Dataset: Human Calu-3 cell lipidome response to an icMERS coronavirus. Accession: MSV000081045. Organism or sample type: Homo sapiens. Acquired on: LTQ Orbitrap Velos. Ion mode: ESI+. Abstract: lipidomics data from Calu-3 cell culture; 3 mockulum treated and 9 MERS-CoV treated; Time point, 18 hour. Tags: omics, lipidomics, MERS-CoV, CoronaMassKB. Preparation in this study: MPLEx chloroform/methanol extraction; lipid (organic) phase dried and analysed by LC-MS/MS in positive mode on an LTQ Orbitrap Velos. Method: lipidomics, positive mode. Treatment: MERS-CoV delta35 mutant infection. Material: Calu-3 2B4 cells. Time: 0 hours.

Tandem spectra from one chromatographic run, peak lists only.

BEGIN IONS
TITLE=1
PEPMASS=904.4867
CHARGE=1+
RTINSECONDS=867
301.0735 28
387.2943 22
441.2569 19
487.3345 39
501.3662 38
587.3875 20
641.4593 28
687.5237 100
773.4985 22
815.4517 23
END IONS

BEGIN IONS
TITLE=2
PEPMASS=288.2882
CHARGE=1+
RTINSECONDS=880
106.0613 100
187.1892 5
205.0460 5
227.2238 20
228.1706 9
230.1476 5
253.1403 6
270.2557 32
271.2280 21
288.2924 69
END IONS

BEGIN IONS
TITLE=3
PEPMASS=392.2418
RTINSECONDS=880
306.1807 10
307.1836 29
308.1862 50
309.1682 2
392.2436 100
END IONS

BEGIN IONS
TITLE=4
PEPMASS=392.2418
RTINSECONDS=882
224.0692 4
289.2166 6
290.1892 20
306.2228 30
307.2191 100
308.2037 94
309.1885 13
363.3055 5
364.3272 5
374.2746 51
END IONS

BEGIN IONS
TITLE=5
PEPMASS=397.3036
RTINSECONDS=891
128.9534 77
139.1095 23
149.0596 100
163.1115 25
175.2252 18
242.0447 21
333.8763 18
337.1964 20
354.3770 23
379.2248 64
END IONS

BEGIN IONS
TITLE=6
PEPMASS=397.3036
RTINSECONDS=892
309.2672 14
313.0729 9
337.2379 23
339.3382 9
340.3255 8
341.2938 8
361.4232 9
369.4482 8
379.2980 100
380.3055 9
END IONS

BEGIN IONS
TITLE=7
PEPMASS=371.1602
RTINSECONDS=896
194.9759 29
259.1766 16
268.1778 17
294.9837 13
311.1839 10
328.9245 100
352.3817 11
353.3027 44
355.1493 22
371.1653 80
END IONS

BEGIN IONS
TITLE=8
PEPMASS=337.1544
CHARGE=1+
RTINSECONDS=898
95.0771 42
191.1783 65
209.2043 49
235.2200 47
261.3156 34
263.2459 49
277.2472 100
279.2701 52
281.0777 86
309.2554 39
END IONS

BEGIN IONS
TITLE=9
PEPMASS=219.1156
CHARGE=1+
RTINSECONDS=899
91.0582 89
135.1366 33
141.0857 44
145.1769 17
149.1792 27
159.1241 20
163.2112 24
177.1502 30
178.0725 26
201.2365 100
END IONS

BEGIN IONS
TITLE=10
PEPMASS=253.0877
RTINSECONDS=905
123.0902 9
151.1018 15
193.0285 24
195.0642 38
196.1189 9
207.1234 17
210.9291 37
217.2037 13
235.1498 100
236.1373 10
END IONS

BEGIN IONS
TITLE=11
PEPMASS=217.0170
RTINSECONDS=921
111.0190 9
115.0229 15
155.1185 75
157.0462 100
158.0039 30
161.1113 12
173.1534 62
175.0680 22
176.0221 42
199.1043 96
END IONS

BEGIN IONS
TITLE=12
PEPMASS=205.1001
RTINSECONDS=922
109.0296 11
120.9745 23
135.0369 99
146.9068 14
148.8797 50
159.0704 12
163.0301 66
163.8775 100
187.1222 39
188.1389 17
END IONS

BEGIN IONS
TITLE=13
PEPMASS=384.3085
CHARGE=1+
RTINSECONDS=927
103.0437 46
175.0541 37
227.0800 60
262.2603 21
324.3349 36
325.2157 17
337.3469 26
339.4095 100
366.3540 90
367.3712 52
END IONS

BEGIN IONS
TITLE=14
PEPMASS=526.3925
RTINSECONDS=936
227.1753 19
385.3210 67
508.3464 10
509.4394 100
END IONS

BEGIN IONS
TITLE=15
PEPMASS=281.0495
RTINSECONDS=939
123.0663 6
151.1079 5
161.0508 5
221.1153 7
223.2180 14
224.9984 5
245.1684 28
246.2820 6
263.1717 100
264.1481 17
END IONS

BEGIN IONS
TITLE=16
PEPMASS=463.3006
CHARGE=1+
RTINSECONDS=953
91.9803 4
128.9524 6
160.1180 4
303.1808 21
306.0115 3
326.0698 4
375.2504 17
405.2487 6
463.3008 100
END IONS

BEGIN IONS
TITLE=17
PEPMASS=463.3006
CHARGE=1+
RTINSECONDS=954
270.2886 10
370.9285 10
386.3791 7
403.3927 13
404.4030 11
405.3234 100
417.4713 9
445.3521 84
446.2884 32
455.1205 49
END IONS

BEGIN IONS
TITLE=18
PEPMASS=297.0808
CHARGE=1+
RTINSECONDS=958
181.0331 9
193.1418 7
205.1337 4
219.0560 66
251.2407 7
261.2036 9
279.1832 100
280.2522 10
281.0222 82
END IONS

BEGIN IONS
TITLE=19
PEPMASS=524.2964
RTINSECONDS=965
163.9671 5
339.2900 100
383.3690 4
481.2757 69
506.4451 22
END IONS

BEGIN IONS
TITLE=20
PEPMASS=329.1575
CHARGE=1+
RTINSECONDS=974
187.0829 100
213.0384 9
217.0392 5
227.2417 6
251.0255 8
252.9922 15
269.0965 72
273.0495 24
311.2994 8
END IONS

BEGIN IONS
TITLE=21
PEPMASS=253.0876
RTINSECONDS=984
59.0590 11
151.1241 12
169.0237 12
192.9467 28
195.0574 24
207.2048 25
211.0674 34
217.2299 10
235.2342 100
236.1921 10
END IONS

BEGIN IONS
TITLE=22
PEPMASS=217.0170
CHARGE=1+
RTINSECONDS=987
111.0435 30
114.0907 11
155.0700 83
161.0957 17
173.0801 49
175.1111 11
189.0906 16
189.1268 24
202.0766 10
217.0175 100
END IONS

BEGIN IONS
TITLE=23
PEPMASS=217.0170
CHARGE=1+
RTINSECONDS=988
129.0557 25
155.0838 33
157.0399 100
161.1377 6
173.0657 34
175.1443 13
175.9567 20
189.1862 16
194.0015 5
199.0382 44
END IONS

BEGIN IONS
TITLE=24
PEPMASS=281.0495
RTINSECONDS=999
123.1163 5
169.1260 5
221.1005 6
223.1667 5
235.1953 10
245.1535 33
246.2675 7
263.1860 100
264.1453 15
281.0455 10
END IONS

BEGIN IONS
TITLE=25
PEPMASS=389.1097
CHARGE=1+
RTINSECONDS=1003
123.0412 59
123.0798 74
128.9531 100
137.1330 44
161.8766 44
164.9210 67
201.8763 51
232.2366 46
269.2462 89
270.2473 46
END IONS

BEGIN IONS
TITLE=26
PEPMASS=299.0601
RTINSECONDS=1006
95.0844 15
139.0518 13
154.8024 14
243.1369 16
253.1949 43
254.2469 55
268.2620 24
270.2783 100
271.2819 82
282.2765 17
END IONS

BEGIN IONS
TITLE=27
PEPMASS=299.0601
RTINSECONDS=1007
199.1708 24
239.2188 24
253.2665 33
255.2340 8
257.2572 12
263.2786 19
271.3075 32
281.3171 80
283.0876 100
283.8267 7
END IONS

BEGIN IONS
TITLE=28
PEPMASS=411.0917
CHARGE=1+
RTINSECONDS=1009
217.0493 26
256.2475 18
351.0668 33
354.3066 52
355.3367 16
392.3087 64
393.3031 100
394.3778 35
395.3201 29
402.8519 32
END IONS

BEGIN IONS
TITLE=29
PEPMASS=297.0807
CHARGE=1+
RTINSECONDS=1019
151.0963 14
165.1895 8
179.1072 8
193.1304 10
205.1721 8
219.0608 27
261.2624 18
279.1864 100
280.1790 13
281.0408 82
END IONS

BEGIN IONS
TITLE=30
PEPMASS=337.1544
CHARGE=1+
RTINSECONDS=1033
95.0852 3
109.1008 6
117.1566 2
123.1172 3
135.0802 4
207.9584 2
221.1178 3
319.2168 2
319.2595 3
337.1554 100
END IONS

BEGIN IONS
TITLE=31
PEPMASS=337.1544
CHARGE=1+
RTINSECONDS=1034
225.2000 8
249.3129 8
263.2565 8
277.2334 18
279.1612 7
281.1489 9
295.2285 7
301.3565 16
318.3659 7
319.3718 100
END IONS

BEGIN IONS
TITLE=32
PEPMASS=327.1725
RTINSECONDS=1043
104.9689 6
133.0723 6
177.0791 4
205.1224 5
207.0387 100
245.0645 4
250.9196 35
267.1471 16
284.2724 9
309.1509 38
END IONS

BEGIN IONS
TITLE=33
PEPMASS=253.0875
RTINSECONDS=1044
59.0833 7
111.0754 8
123.1075 11
151.1483 9
192.9668 19
194.9584 17
207.1053 15
210.9924 29
217.1484 12
235.1513 100
END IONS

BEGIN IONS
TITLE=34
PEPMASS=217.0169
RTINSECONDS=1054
111.0566 9
155.0678 50
157.0742 100
158.0421 27
161.0844 9
173.0779 90
175.2070 12
175.9021 48
189.1664 19
199.0482 48
END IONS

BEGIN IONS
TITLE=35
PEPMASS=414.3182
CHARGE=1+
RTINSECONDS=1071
329.0919 5
396.3905 14
397.3093 100
END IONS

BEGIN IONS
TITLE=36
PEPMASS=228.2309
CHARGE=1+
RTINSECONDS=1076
114.0335 12
126.0726 15
127.9797 40
167.9656 28
170.0779 18
175.0875 18
186.1688 11
193.0932 51
210.1507 100
211.1788 74
END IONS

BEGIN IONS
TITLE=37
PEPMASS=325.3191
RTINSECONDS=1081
151.0385 5
193.0910 6
237.1412 6
265.0868 14
267.1496 8
279.2743 7
284.2429 17
289.2538 13
307.1898 100
308.1671 17
END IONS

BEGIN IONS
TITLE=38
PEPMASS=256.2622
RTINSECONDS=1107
196.1537 36
200.1942 9
201.2066 10
210.2078 11
211.0955 9
220.2175 14
221.1686 11
228.2580 16
238.1677 100
239.1524 65
END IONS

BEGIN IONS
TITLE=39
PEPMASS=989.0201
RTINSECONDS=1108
902.9053 14
904.1196 22
916.6707 15
927.1111 24
929.4767 13
935.6735 19
944.4847 26
945.6059 16
971.9732 100
972.6335 27
END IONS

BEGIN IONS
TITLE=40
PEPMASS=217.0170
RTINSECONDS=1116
129.0975 11
154.9522 43
157.0819 100
158.0611 11
173.0048 71
174.9695 22
175.9799 36
189.1478 15
199.1034 73
199.9663 15
END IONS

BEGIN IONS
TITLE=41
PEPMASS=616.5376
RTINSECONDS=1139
140.0348 4
461.4632 9
462.4413 6
475.4196 7
476.4427 26
477.4144 12
502.4580 32
503.4385 100
504.4471 54
END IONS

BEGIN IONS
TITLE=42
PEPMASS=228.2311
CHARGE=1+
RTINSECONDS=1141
88.1130 19
128.0363 55
167.9907 63
169.0670 21
170.0965 27
186.0656 17
192.1090 25
193.1631 32
210.1813 100
211.2180 63
END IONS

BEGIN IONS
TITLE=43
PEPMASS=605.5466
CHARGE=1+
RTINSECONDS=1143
247.2749 19
265.1365 100
267.2699 31
321.3607 18
520.4203 80
531.4604 24
545.4413 19
546.5679 19
587.3995 66
588.4257 75
END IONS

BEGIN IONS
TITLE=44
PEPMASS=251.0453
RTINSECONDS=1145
123.0309 22
149.0763 8
167.1799 9
175.0015 18
177.1321 7
181.1308 10
193.1758 8
209.2195 8
215.2475 13
233.2105 100
END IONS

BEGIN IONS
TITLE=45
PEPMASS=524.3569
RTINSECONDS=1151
184.0240 99
185.0012 38
186.0227 24
339.3095 8
464.4136 4
506.4310 100
END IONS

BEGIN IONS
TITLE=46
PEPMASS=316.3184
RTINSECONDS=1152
106.0282 14
116.9581 24
118.0580 26
244.1545 18
261.3046 16
281.3068 30
289.2371 29
298.3487 69
299.2016 100
300.3088 17
END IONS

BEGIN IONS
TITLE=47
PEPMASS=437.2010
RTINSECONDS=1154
323.0928 12
325.1977 11
363.4191 12
374.2043 10
377.3724 43
379.3530 12
391.4263 15
401.2871 16
419.2889 100
428.9137 13
END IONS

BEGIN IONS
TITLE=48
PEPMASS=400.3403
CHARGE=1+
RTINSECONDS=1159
84.9584 9
239.1740 13
299.1801 7
300.1580 15
311.2967 4
341.2711 100
342.4021 6
382.4540 8
383.3456 7
400.3365 56
END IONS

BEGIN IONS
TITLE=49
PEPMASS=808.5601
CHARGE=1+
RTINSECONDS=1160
518.5594 45
623.7969 41
703.5262 42
721.8844 45
723.4958 51
748.7780 45
749.5693 40
765.2326 40
790.7009 100
791.6448 82
END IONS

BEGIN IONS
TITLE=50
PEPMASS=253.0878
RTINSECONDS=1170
59.0869 14
123.0225 10
151.0713 15
169.1296 17
193.0099 30
194.9906 40
210.9977 43
217.1298 11
235.1685 100
236.2501 13
END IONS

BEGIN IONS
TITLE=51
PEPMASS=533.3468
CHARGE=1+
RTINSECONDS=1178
451.2536 26
472.3771 16
473.4125 32
475.3623 21
477.4085 20
487.2686 18
491.2278 16
515.5267 100
516.5105 34
525.1166 59
END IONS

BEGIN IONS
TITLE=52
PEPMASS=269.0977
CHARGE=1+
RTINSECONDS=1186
109.0845 10
111.1392 7
123.0320 14
137.0853 11
149.1035 9
187.0256 15
193.1596 6
209.2009 8
233.2345 55
251.2560 100
END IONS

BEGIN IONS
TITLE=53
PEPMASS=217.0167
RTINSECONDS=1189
129.0850 9
155.0751 65
157.1055 100
158.0235 15
161.1280 17
173.1845 69
175.0644 14
175.9749 42
189.1326 18
199.0523 53
END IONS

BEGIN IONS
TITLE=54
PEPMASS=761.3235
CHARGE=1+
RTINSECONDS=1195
183.9664 100
185.0262 12
227.1500 9
283.1285 7
505.3412 7
698.3480 7
700.9963 8
730.7880 11
743.4286 17
744.5758 9
END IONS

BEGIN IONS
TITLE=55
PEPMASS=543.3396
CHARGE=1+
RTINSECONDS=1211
215.0872 71
216.0469 26
283.2416 100
284.2678 22
483.2610 21
485.3990 80
525.3874 69
526.4727 54
534.8019 88
535.4293 32
END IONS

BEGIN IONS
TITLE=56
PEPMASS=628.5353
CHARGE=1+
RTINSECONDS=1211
460.4102 26
583.5149 100
628.5358 23
END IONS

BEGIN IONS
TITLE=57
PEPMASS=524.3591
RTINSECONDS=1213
184.0390 16
184.9582 9
186.0930 6
339.3053 8
463.2380 33
464.3028 8
506.4137 100
507.4699 20
END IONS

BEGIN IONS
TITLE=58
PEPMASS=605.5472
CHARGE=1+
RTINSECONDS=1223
247.2372 5
265.2847 24
267.3354 7
505.3615 11
524.3588 4
545.6227 5
546.3527 4
587.4094 16
588.4044 17
605.5425 100
END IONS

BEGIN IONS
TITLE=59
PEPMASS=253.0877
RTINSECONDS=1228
58.9672 18
151.1024 21
183.1401 28
193.0138 31
195.0312 35
196.1248 18
210.9766 40
217.1449 22
235.1344 100
236.1835 13
END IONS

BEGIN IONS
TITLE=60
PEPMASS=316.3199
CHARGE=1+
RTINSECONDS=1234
106.0581 12
135.0549 5
233.0610 4
256.2116 6
281.2407 4
289.2227 14
298.0694 13
299.2414 17
307.1155 3
316.3161 100
END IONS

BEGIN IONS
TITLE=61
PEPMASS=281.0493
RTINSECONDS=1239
123.0499 4
151.1286 4
165.1824 5
179.1351 6
221.2196 5
235.2927 4
245.2271 37
246.2486 21
263.2163 100
264.2699 38
END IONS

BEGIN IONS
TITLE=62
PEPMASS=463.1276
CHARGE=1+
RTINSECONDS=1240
192.9687 16
387.3261 14
403.3053 30
405.3395 18
419.4623 14
420.4057 13
427.3784 13
444.4427 18
445.4571 100
446.2668 37
END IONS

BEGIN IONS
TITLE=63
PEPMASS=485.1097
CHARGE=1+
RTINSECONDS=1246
133.0166 55
169.1020 11
285.1658 14
351.1386 28
426.4111 10
439.3450 11
442.2167 12
466.7685 43
467.4641 100
468.4622 39
END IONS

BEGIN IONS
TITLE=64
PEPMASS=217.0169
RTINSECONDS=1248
147.0255 5
155.0286 45
157.0782 100
158.0571 17
161.0758 8
173.0477 58
175.1013 13
175.9030 19
189.1615 8
199.0573 54
END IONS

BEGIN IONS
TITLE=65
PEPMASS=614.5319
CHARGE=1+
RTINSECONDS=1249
140.0238 5
460.5027 15
475.3888 26
476.3581 8
501.3922 12
502.4214 100
503.3980 24
597.4419 12
END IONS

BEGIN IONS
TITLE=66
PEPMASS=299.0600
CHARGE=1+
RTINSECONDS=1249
95.0851 100
103.0057 79
109.1010 90
135.0817 93
164.9212 78
175.7959 57
223.9227 66
236.7794 55
281.1894 62
282.2751 88
END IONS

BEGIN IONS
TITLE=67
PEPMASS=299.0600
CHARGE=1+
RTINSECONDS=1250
199.0062 15
239.2255 19
240.2766 16
243.1875 15
253.2283 37
257.2493 18
271.2688 17
281.2274 100
282.3354 38
283.1494 27
END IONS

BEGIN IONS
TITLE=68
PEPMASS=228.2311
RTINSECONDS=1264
128.1020 17
168.1043 27
170.1860 15
171.1566 17
175.2139 43
186.1946 11
187.1276 8
193.1606 100
211.1541 100
212.1239 17
END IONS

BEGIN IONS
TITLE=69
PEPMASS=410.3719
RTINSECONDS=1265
148.1047 5
216.9044 7
350.3131 100
351.2950 5
352.3277 14
369.0817 71
392.2946 33
393.3654 16
END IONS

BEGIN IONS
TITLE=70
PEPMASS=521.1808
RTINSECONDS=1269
419.4040 17
439.2271 16
447.1387 14
461.4166 29
462.7055 29
463.4911 15
499.4783 13
502.8922 74
503.5182 100
504.3693 66
END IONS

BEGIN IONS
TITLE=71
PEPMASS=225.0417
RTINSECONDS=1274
123.0863 5
165.0797 12
179.1585 12
183.1180 8
183.9792 8
189.0685 13
197.1284 8
207.1341 69
208.9052 100
210.9970 9
END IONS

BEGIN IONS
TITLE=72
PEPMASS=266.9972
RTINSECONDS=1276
109.0903 9
111.0771 9
123.0131 13
137.1429 13
151.1310 10
155.1873 10
169.1699 13
211.2179 13
248.1431 15
249.2335 100
END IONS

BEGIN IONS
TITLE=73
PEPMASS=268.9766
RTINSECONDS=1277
97.0890 6
123.0881 6
137.1237 6
186.9611 11
195.1906 7
209.0172 11
213.0968 7
233.1753 40
251.2007 100
252.1934 8
END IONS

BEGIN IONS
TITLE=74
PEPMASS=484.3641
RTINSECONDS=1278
104.0237 100
105.0521 46
106.0808 13
399.2322 15
425.4291 6
428.3998 5
449.3755 7
465.5244 6
466.4522 32
467.3763 62
END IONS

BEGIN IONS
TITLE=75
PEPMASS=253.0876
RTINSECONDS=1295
59.0667 26
81.0447 19
111.0537 17
151.1658 21
192.9829 62
195.0161 42
196.1985 19
211.0045 60
217.2581 22
235.1719 100
END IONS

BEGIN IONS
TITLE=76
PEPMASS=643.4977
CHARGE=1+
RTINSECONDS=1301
377.2518 3
445.3150 22
475.3132 3
489.3767 10
501.3782 3
531.3749 43
557.4393 13
643.4993 100
END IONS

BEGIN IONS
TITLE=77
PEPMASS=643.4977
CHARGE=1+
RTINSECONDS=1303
378.3261 5
445.3457 15
475.3537 6
489.4323 5
501.4562 5
531.4353 100
557.5065 20
END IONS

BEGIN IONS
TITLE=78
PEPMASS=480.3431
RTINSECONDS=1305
104.0714 18
180.9365 12
184.0025 7
240.0562 21
339.2695 25
419.4183 8
420.4547 8
445.3318 7
462.3537 100
463.4098 95
END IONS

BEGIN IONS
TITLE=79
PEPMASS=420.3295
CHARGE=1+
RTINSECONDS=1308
171.0589 53
266.2617 79
402.3932 8
403.2848 100
420.3233 18
END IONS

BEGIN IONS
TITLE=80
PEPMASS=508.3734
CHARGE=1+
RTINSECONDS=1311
104.0452 100
184.0688 17
406.3326 25
421.3019 48
448.5042 12
449.4189 16
450.3400 12
472.7588 12
490.3104 55
491.3288 27
END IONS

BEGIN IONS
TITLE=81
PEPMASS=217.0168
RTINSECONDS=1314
129.0206 15
155.0280 74
156.9984 100
159.0964 20
161.1033 16
173.0103 95
175.1411 20
175.9703 44
189.1229 25
199.0272 80
END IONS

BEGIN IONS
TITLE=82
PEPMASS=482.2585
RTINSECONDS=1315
104.1065 45
167.9792 28
184.0727 6
421.2072 79
482.2600 100
END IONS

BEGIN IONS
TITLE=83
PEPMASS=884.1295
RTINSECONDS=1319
125.0958 10
340.0033 100
510.0959 14
528.1072 9
796.4935 6
797.4972 20
END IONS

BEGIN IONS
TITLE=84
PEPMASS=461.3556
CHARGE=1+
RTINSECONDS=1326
128.9537 7
177.1405 6
191.0758 5
372.6935 5
372.8896 5
375.8116 5
401.2372 11
418.2455 6
419.2495 100
461.3617 54
END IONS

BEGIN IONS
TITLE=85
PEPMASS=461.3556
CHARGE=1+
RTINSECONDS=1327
351.2988 10
377.2752 18
401.2749 55
402.2734 13
404.2506 7
418.3384 9
419.2945 73
444.2708 52
445.1714 100
453.7628 20
END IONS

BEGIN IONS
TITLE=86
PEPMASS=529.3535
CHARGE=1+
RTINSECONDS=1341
122.0091 29
123.0396 12
408.3538 17
409.3075 100
445.0724 5
447.2564 9
471.3615 68
472.2270 11
512.3532 16
513.4172 22
END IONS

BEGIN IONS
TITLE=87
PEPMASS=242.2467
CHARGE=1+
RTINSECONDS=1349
116.1229 11
126.0793 11
141.1481 12
182.2368 30
183.0766 19
184.1026 12
196.1830 11
200.1201 26
224.1828 100
225.1170 63
END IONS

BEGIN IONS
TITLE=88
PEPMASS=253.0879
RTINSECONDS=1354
59.0434 20
95.0453 21
109.0598 22
123.0423 24
193.1869 40
195.1616 43
196.2297 20
211.0620 73
235.2348 100
236.1704 16
END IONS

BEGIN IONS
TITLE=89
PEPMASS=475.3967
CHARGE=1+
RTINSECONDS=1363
321.2754 26
322.2426 5
363.2919 100
364.3656 12
376.2893 4
403.3630 7
419.1644 6
457.4395 5
460.4164 15
END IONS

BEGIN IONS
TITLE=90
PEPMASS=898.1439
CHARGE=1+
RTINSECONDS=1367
121.1007 12
139.1111 17
207.9970 8
340.0033 100
END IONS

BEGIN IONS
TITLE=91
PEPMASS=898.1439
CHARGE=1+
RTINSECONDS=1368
340.0268 13
524.1243 100
542.1478 25
881.3481 11
END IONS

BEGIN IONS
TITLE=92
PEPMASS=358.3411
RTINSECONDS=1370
97.9725 60
163.9381 58
230.7757 52
269.2427 48
284.2905 100
298.3102 58
312.7451 52
322.3332 52
356.3521 45
END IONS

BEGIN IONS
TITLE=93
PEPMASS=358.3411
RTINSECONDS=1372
237.0801 13
261.1400 12
298.2744 25
299.2791 10
302.8770 17
316.2471 22
323.3463 20
331.9513 13
339.7902 10
341.2330 100
END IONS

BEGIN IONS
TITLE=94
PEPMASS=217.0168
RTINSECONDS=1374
143.0204 7
155.0821 63
157.0982 100
158.0642 11
159.1062 9
161.0880 6
173.1157 62
175.9808 23
199.0375 53
200.1419 6
END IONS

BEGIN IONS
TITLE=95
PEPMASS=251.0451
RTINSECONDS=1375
123.0988 26
151.1039 7
174.9976 14
177.1193 12
187.0841 8
191.0472 15
205.1524 10
209.1244 7
215.1912 17
233.1986 100
END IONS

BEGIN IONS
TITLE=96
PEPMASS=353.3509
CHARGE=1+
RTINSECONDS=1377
293.2402 6
297.1878 4
307.3019 6
308.2956 100
309.2229 4
317.3000 7
326.3045 9
335.2719 39
336.3038 51
END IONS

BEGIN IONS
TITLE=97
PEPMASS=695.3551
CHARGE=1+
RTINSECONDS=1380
311.2831 38
597.6083 24
610.1449 55
635.6064 25
637.4882 29
663.8680 24
677.6951 100
678.5316 94
687.0371 28
689.6998 23
END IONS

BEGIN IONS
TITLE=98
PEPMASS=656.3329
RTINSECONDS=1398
571.2213 5
637.4603 6
638.6151 20
639.4141 100
END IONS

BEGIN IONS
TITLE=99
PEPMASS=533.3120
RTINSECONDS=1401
445.4403 8
451.2273 10
473.2405 18
475.2260 11
491.2182 9
497.2324 10
515.3991 100
516.3401 24
517.1263 8
524.8456 70
END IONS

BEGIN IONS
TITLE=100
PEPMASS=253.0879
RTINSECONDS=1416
59.0735 20
151.1187 9
168.8043 9
193.0831 39
194.9913 59
196.1853 15
207.1758 12
211.0084 66
235.1657 100
236.2508 10
END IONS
